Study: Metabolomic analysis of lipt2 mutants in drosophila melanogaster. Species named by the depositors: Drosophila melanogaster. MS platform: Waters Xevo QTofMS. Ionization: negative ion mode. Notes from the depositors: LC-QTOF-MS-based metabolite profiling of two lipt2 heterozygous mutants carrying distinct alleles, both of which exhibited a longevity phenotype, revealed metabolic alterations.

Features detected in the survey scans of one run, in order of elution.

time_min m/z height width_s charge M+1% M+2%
15.26 262.971 8.7e0 6 - - -
15.26 60.020 6.1e0 11 - - -
15.27 182.990 1.4e1 6 - - -
15.28 876.487 1.2e1 3 - - -
15.29 316.949 9.1e0 3 - - -
15.29 269.244 7.1e0 4 - - -
15.29 285.269 6.7e0 6 - - -
15.29 204.125 2.0e0 5 - - -
15.30 168.991 1.0e1 13 - - -
15.30 145.085 2.0e0 4 - - -
15.31 567.428 1.2e1 3 - - -
15.31 125.045 8.1e0 10 - - -
15.33 128.007 1.3e1 6 - - -
15.33 723.511 1.1e1 7 - - -
15.33 492.349 1.1e1 12 - - -
15.33 194.990 9.1e0 10 - - -
15.33 285.275 9.1e0 5 - - -
15.33 672.460 3.0e0 5 - - -
15.33 894.522 2.0e0 5 - - -
15.34 351.250 1.3e1 6 - - -
15.34 301.235 1.1e1 11 - - -
15.34 75.011 5.1e0 7 - - -
15.35 180.972 1.2e1 5 - - -
15.35 800.526 8.6e0 5 - - -
15.35 445.351 6.2e0 6 - - -
15.35 105.022 6.1e0 9 - - -
15.36 307.018 1.1e1 8 - - -
15.36 764.522 1.1e1 6 - - -
15.36 884.497 7.1e0 6 - - -
15.37 61.992 4.6e0 4 - - -
15.37 234.983 4.1e0 7 - - -
15.37 141.230 4.1e0 5 - - -
15.38 116.032 3.2e0 4 - - -
15.40 121.029 9.1e0 13 - - -
15.40 466.370 7.1e0 6 - - -
15.40 328.221 4.7e0 6 - - -
15.40 924.544 4.1e0 4 - - -
15.41 223.018 1.2e1 13 - - -
15.47 781.476 1.1e1 4 - - -
15.47 507.338 8.1e0 4 - - -
15.48 129.002 5.1e0 6 - - -
15.49 209.004 1.0e1 8 - - -
15.49 194.984 1.0e1 5 - - -
15.49 803.564 7.1e0 5 - - -
15.49 101.059 6.5e0 4 - - -
15.49 570.430 2.0e0 6 - - -
15.50 883.548 7.1e0 3 - - -
15.50 120.038 5.1e0 5 - - -
15.50 830.562 3.0e0 8 - - -
15.51 451.331 1.5e1 4 - - -
15.51 763.539 5.1e0 4 - - -
15.52 197.006 1.4e1 12 - - -
15.52 128.001 9.5e0 6 - - -
15.52 115.041 5.1e0 5 - - -
15.52 253.217 4.1e0 12 - - -
15.54 922.578 8.1e0 5 - - -
15.54 105.018 7.4e0 14 - - -
15.55 909.560 4.1e0 6 - - -
15.56 68.999 6.1e0 5 - - -
15.56 301.239 4.1e0 4 - - -
15.56 173.076 2.0e0 5 - - -
15.57 182.990 1.2e1 10 - - -
15.57 307.015 1.2e1 4 - - -
15.57 98.943 8.1e0 11 - - -
15.58 508.409 1.2e1 6 - - -
15.58 500.383 1.2e1 4 - - -
15.58 323.211 8.1e0 4 - - -
15.58 126.933 8.1e0 6 - - -
15.58 143.109 6.1e0 4 - - -
15.58 84.990 5.1e0 6 - - -
15.58 61.987 5.1e0 5 - - -
15.58 121.034 3.0e0 5 - - -
15.59 102.927 1.2e1 3 - - -
15.59 128.941 1.2e1 6 - - -
15.59 117.058 7.1e0 4 - - -
15.59 374.997 3.0e0 7 - - -
15.61 307.236 1.1e1 12 - - -
15.61 180.970 8.1e0 6 - - -
15.61 245.180 2.0e0 8 - - -
15.62 115.070 5.1e0 6 - - -
15.63 339.228 9.1e0 11 - - -
15.63 329.268 6.1e0 8 - - -
15.63 234.981 6.1e0 6 - - -
15.63 102.959 6.1e0 5 - - -
15.63 61.017 3.0e0 5 - - -
15.64 280.239 1.0e1 9 - - -
15.65 684.531 8.1e0 4 - - -
15.68 197.007 1.3e1 11 - - -
15.68 182.989 9.1e0 5 - - -
15.68 114.988 4.1e0 3 - - -
15.69 773.539 8.1e0 4 - - -
15.69 309.024 6.1e0 5 - - -
15.69 167.009 2.0e0 4 - - -
15.70 260.971 5.1e0 6 - - -
15.75 162.978 3.0e0 8 - - -
15.76 387.104 5.1e0 5 - - -
15.77 129.086 5.1e0 6 - - -
15.78 212.971 5.1e0 5 - - -
15.79 182.994 1.2e1 14 - - -
15.79 790.546 9.1e0 4 - - -
15.79 68.997 8.1e0 2 - - -
15.79 60.016 8.0e0 7 - - -
15.79 132.941 5.1e0 6 - - -
15.80 729.531 8.1e0 5 - - -
15.82 817.573 1.3e1 4 - - -
15.82 98.939 9.2e0 6 - - -
15.82 168.998 7.6e0 6 - - -
15.82 311.297 6.1e0 6 - - -
15.82 171.098 4.4e0 4 - - -
15.83 84.992 7.1e0 13 - - -
15.84 649.508 1.1e1 6 - - -
15.84 148.058 7.6e0 5 - - -
15.84 103.037 5.1e0 3 - - -
15.84 739.527 4.6e0 5 - - -
15.84 116.042 4.1e0 5 - - -
15.85 725.518 1.4e1 4 1 63 -
15.85 711.529 7.1e0 5 - - -
15.85 668.479 5.1e0 5 - - -
15.86 309.021 1.2e1 11 - - -
15.86 114.575 5.1e0 8 - - -
15.86 120.031 3.0e0 7 - - -
15.87 102.959 1.5e1 4 - - -
15.87 98.942 1.4e1 4 - - -
15.87 262.982 1.1e1 13 - - -
15.87 121.030 8.1e0 8 - - -
15.87 687.533 7.1e0 6 - - -
15.87 117.057 3.0e0 9 - - -
15.89 302.969 9.9e0 4 - - -
15.89 97.011 4.1e0 4 - - -
15.90 129.976 9.1e0 15 - - -
15.90 166.995 6.1e0 8 - - -
15.90 84.988 4.1e0 4 - - -
15.90 111.029 4.1e0 8 - - -
15.91 212.978 1.1e1 6 - - -
15.91 276.986 6.4e0 6 - - -
15.91 114.410 3.0e0 7 - - -
15.92 351.259 5.7e0 4 - - -
15.92 109.042 4.1e0 4 - - -
15.92 61.985 3.0e0 7 - - -
15.94 872.576 1.3e1 6 - - -
15.96 784.518 1.2e1 5 - - -
15.96 83.022 4.8e0 6 - - -
15.97 307.223 8.2e0 7 - - -
15.98 291.003 9.1e0 5 - - -
15.99 684.526 1.2e1 7 - - -
16.00 831.602 1.3e1 6 - - -
16.00 102.952 1.2e1 4 - - -
16.00 696.498 1.1e1 4 - - -
16.00 200.173 8.3e0 7 - - -
16.00 892.533 6.1e0 4 - - -
16.00 154.993 4.7e0 5 - - -
16.00 800.547 4.1e0 3 - - -
16.00 879.550 4.1e0 4 - - -
16.01 282.257 1.0e1 7 - - -
16.01 87.045 3.0e0 6 - - -
16.01 352.271 3.0e0 4 - - -
16.01 191.079 2.0e0 5 - - -
16.03 636.564 7.1e0 3 - - -
16.04 114.994 1.0e1 4 - - -
16.04 126.938 8.3e0 7 - - -
16.04 725.543 7.1e0 6 - - -
16.04 131.071 5.1e0 4 - - -
16.05 234.984 1.3e1 4 - - -
16.05 307.018 1.2e1 11 - - -
16.05 285.272 9.1e0 9 - - -
16.05 722.503 6.0e0 6 - - -
16.05 110.978 3.0e0 7 - - -
16.06 684.542 1.4e1 4 - - -
16.06 351.251 1.1e1 4 - - -
16.06 626.518 8.1e0 6 - - -
16.06 387.115 7.1e0 3 - - -
16.06 898.591 5.0e0 5 - - -
16.08 83.023 6.1e0 7 - - -
16.10 299.258 6.1e0 3 - - -
16.11 171.144 6.1e0 5 - - -
16.11 306.904 2.0e0 6 - - -
16.12 102.931 1.4e1 8 - - -
16.12 126.935 1.1e1 6 - - -
16.12 157.117 5.1e0 7 - - -
16.13 227.201 1.4e1 7 - - -
16.13 698.567 1.1e1 6 - - -
16.13 802.573 7.1e0 4 - - -
16.13 101.058 6.2e0 4 - - -
16.14 238.936 7.7e0 3 - - -
16.14 253.215 7.1e0 4 - - -
16.14 87.044 3.0e0 6 - - -
16.14 153.017 2.0e0 7 - - -
16.15 115.917 5.1e0 8 - - -
16.15 87.010 2.0e0 4 - - -
16.17 125.040 1.2e1 6 - - -
16.17 128.996 5.1e0 6 - - -
16.18 68.996 7.1e0 11 - - -
16.18 419.224 4.1e0 5 - - -
16.19 452.941 9.2e0 8 - - -
16.19 114.061 4.1e0 8 - - -
16.20 87.048 4.1e0 7 - - -
16.21 194.993 1.4e1 5 - - -
16.21 678.537 5.1e0 6 - - -
16.21 75.006 3.0e0 3 - - -
16.24 129.975 1.0e1 4 - - -
16.24 132.941 8.1e0 8 - - -
16.24 60.019 6.1e0 7 - - -
16.24 727.559 4.1e0 8 - - -
16.24 61.018 2.0e0 5 - - -
16.24 286.272 2.0e0 4 - - -
16.25 197.005 1.3e1 8 - - -
16.25 695.515 1.2e1 4 - - -
16.25 302.973 1.1e1 8 - - -
16.26 126.932 8.1e0 4 - - -
16.26 104.951 4.1e0 6 - - -
16.27 126.936 9.1e0 6 - - -
16.27 506.923 7.1e0 5 - - -
16.27 135.046 4.1e0 8 - - -
16.27 534.915 2.0e0 6 - - -
16.28 61.983 3.0e0 5 - - -
16.28 162.986 3.0e0 6 - - -
16.29 277.207 7.6e0 5 - - -
16.31 143.108 7.1e0 5 - - -
16.33 729.558 1.4e1 6 - - -
16.33 84.992 9.1e0 7 - - -
16.33 148.063 5.1e0 7 - - -
16.33 96.964 3.0e0 6 - - -
16.34 115.071 6.1e0 6 - - -
16.34 116.969 5.1e0 5 - - -
16.35 339.232 4.1e0 5 - - -
16.35 61.992 3.0e0 6 - - -
16.37 142.968 6.1e0 5 - - -
16.37 327.269 3.0e0 11 - - -
16.38 370.955 1.1e1 8 - - -
16.38 323.215 1.1e1 8 - - -
16.38 520.932 9.1e0 5 - - -
16.38 592.299 5.1e0 4 - - -
16.38 686.901 4.1e0 6 - - -
16.38 90.034 3.0e0 4 - - -
16.38 228.200 3.0e0 4 - - -
16.39 351.256 8.7e0 6 - - -
16.39 253.220 6.1e0 4 - - -
16.39 341.098 6.0e0 6 - - -
16.39 373.003 5.7e0 6 - - -
16.39 82.946 4.6e0 10 - - -
16.40 129.979 8.4e0 7 - - -
16.40 143.994 5.1e0 7 - - -
16.41 121.030 7.1e0 7 - - -
16.42 100.010 2.0e0 7 - - -
16.44 157.001 1.0e1 8 - - -
16.44 109.041 3.0e0 6 - - -
16.46 102.959 1.3e1 19 - - -
16.46 166.993 1.1e1 3 - - -
16.46 128.089 3.4e0 4 - - -
16.47 302.973 1.0e1 8 - - -
16.47 301.236 8.5e0 3 - - -
16.48 437.342 6.1e0 7 - - -
16.49 592.279 9.1e0 7 - - -
16.50 460.322 1.4e1 4 - - -
16.50 639.531 1.3e1 3 - - -
16.50 505.339 1.2e1 8 - - -
16.53 984.866 2.0e0 6 - - -
16.54 115.919 7.1e0 4 - - -
16.55 121.029 6.2e0 10 - - -
16.56 323.219 1.1e1 11 - - -
16.56 356.974 7.1e0 7 - - -
16.56 228.201 2.0e0 6 - - -
16.57 91.004 1.4e1 11 - - -
16.57 403.271 5.1e0 9 - - -
16.57 144.054 2.0e0 6 - - -
16.59 87.007 3.7e0 8 - - -
16.60 84.991 8.1e0 9 - - -
16.60 177.093 5.1e0 6 - - -
16.60 424.969 3.0e0 6 - - -
16.60 602.938 2.0e0 6 - - -
16.61 506.933 7.2e0 8 - - -
16.61 126.932 3.0e0 6 - - -
16.62 285.275 8.1e0 6 - - -
16.62 301.242 7.1e0 5 - - -
16.62 101.014 3.0e0 5 - - -
16.64 593.289 7.1e0 4 - - -
16.66 282.251 1.3e1 10 - - -
16.66 182.992 8.1e0 6 - - -
16.66 114.989 6.1e0 5 - - -
16.67 157.091 4.1e0 5 - - -
16.68 113.988 1.4e1 6 - - -
16.69 111.027 1.3e1 4 - - -
16.70 144.062 1.5e1 3 - - -
16.71 142.699 1.1e1 8 - - -
16.71 96.962 7.1e0 6 - - -
16.73 539.000 1.2e1 4 - - -
16.73 105.016 4.1e0 11 - - -
16.75 91.002 5.1e0 4 - - -
16.76 145.943 7.1e0 2 - - -
16.77 630.968 8.1e0 4 - - -
16.77 192.968 7.1e0 6 - - -
16.77 764.984 3.0e0 4 - - -
16.79 472.967 1.3e1 6 - - -
16.79 616.950 1.2e1 4 - - -
16.79 517.000 1.2e1 5 - - -
16.79 471.974 1.1e1 6 - - -
16.79 617.913 4.1e0 5 - - -
16.80 350.954 8.6e0 6 - - -
16.80 219.624 6.5e0 5 - - -
16.80 367.013 3.6e0 6 - - -
16.83 347.924 1.3e1 4 - - -
16.83 119.037 1.2e1 8 - - -
16.83 557.937 3.0e0 5 - - -
16.84 387.927 6.4e0 7 - - -
16.84 223.021 3.0e0 6 - - -
16.86 189.936 1.1e1 5 - - -
16.89 372.850 1.0e1 6 - - -
16.89 223.021 3.0e0 6 - - -
16.90 158.930 1.4e1 6 - - -
16.90 344.874 1.2e1 4 - - -
16.90 380.922 1.1e1 6 - - -
16.90 114.939 8.1e0 8 - - -
16.90 116.926 7.1e0 6 - - -
16.90 180.860 3.0e0 4 - - -
16.91 190.890 8.4e0 7 - - -
16.91 416.906 7.1e0 5 - - -
16.93 132.871 1.0e1 12 - - -
16.93 142.020 6.1e0 6 - - -
16.94 312.944 8.1e0 4 - - -
16.94 201.021 4.1e0 5 - - -
17.00 326.965 5.1e0 8 - - -
17.00 89.025 4.1e0 5 - - -
17.00 314.987 3.0e0 10 - - -
17.03 60.016 4.1e0 6 - - -
17.04 128.960 1.2e1 9 - - -
17.07 116.933 1.1e1 8 - - -
17.09 142.017 7.1e0 11 - - -
17.10 218.009 7.1e0 6 - - -
17.10 173.962 3.0e0 5 - - -
17.12 116.925 8.1e0 11 - - -
17.12 130.953 3.0e0 4 - - -
17.18 186.956 5.1e0 6 - - -
17.22 142.021 5.1e0 3 - - -
17.22 223.020 4.1e0 4 - - -
17.24 291.994 7.3e0 8 - - -
17.24 212.932 4.1e0 8 - - -
17.26 232.975 5.1e0 5 - - -
17.35 168.948 5.1e0 9 - - -
17.36 249.981 1.2e1 9 - - -
17.37 194.999 3.0e0 6 - - -
17.39 291.989 5.1e0 5 - - -
17.42 235.966 4.1e0 6 - - -
17.43 277.975 4.1e0 5 - - -
17.44 116.930 8.7e0 7 - - -
17.46 158.988 3.0e0 6 - - -
17.50 173.974 3.0e0 7 - - -
17.52 228.957 4.1e0 8 - - -
17.54 142.017 1.0e1 5 - - -
17.54 173.974 3.0e0 7 - - -
17.58 284.987 6.1e0 8 - - -
17.61 179.011 8.1e0 7 - - -
17.61 60.016 7.0e0 7 - - -
17.61 184.957 5.1e0 6 - - -
17.71 182.962 8.1e0 6 - - -
17.72 218.002 6.1e0 7 - - -
17.72 91.004 5.1e0 4 - - -
17.73 244.967 1.0e1 6 - - -
17.76 284.984 4.1e0 4 - - -
17.82 203.987 2.0e0 8 - - -
17.83 197.806 1.0e1 4 - - -
17.83 201.027 3.0e0 5 - - -
17.87 142.021 8.1e0 10 - - -
17.92 242.969 7.1e0 3 - - -
17.92 203.987 2.0e0 8 - - -
17.93 89.022 3.0e0 6 - - -
17.94 158.989 7.1e0 7 - - -
18.00 70.943 3.0e0 5 - - -
18.00 59.549 2.0e0 8 - - -
18.01 118.919 8.1e0 8 - - -
18.01 188.971 4.4e0 5 - - -
18.02 105.020 3.0e0 7 - - -
18.07 125.041 4.1e0 5 - - -
18.10 104.957 3.0e0 6 - - -
18.11 114.057 2.0e0 6 - - -
18.14 116.972 5.1e0 7 - - -
18.15 299.006 4.1e0 5 - - -
18.23 105.014 3.0e0 5 - - -
18.29 116.925 2.0e0 7 - - -
18.30 218.006 9.1e0 5 - - -
18.31 244.967 1.0e1 8 - - -
18.32 157.995 4.1e0 5 - - -
18.34 142.018 1.2e1 7 - - -
18.35 128.958 8.1e0 11 - - -
18.36 168.847 2.0e0 7 - - -
18.39 242.974 9.1e0 8 - - -
18.41 60.018 7.1e0 12 - - -
18.44 89.023 3.0e0 3 - - -
18.48 61.015 2.0e0 10 - - -
18.49 157.989 5.1e0 5 - - -
18.49 89.028 4.1e0 9 - - -
18.51 121.024 5.1e0 7 - - -
18.52 242.967 1.1e1 7 - - -
18.60 158.992 5.6e0 6 - - -
18.60 91.001 3.0e0 6 - - -
18.64 157.997 5.1e0 4 - - -
18.66 128.961 7.4e0 8 - - -
18.70 128.006 3.0e0 4 - - -
18.71 182.963 4.1e0 8 - - -
18.72 170.831 3.0e0 6 - - -
18.76 142.972 1.3e1 6 - - -
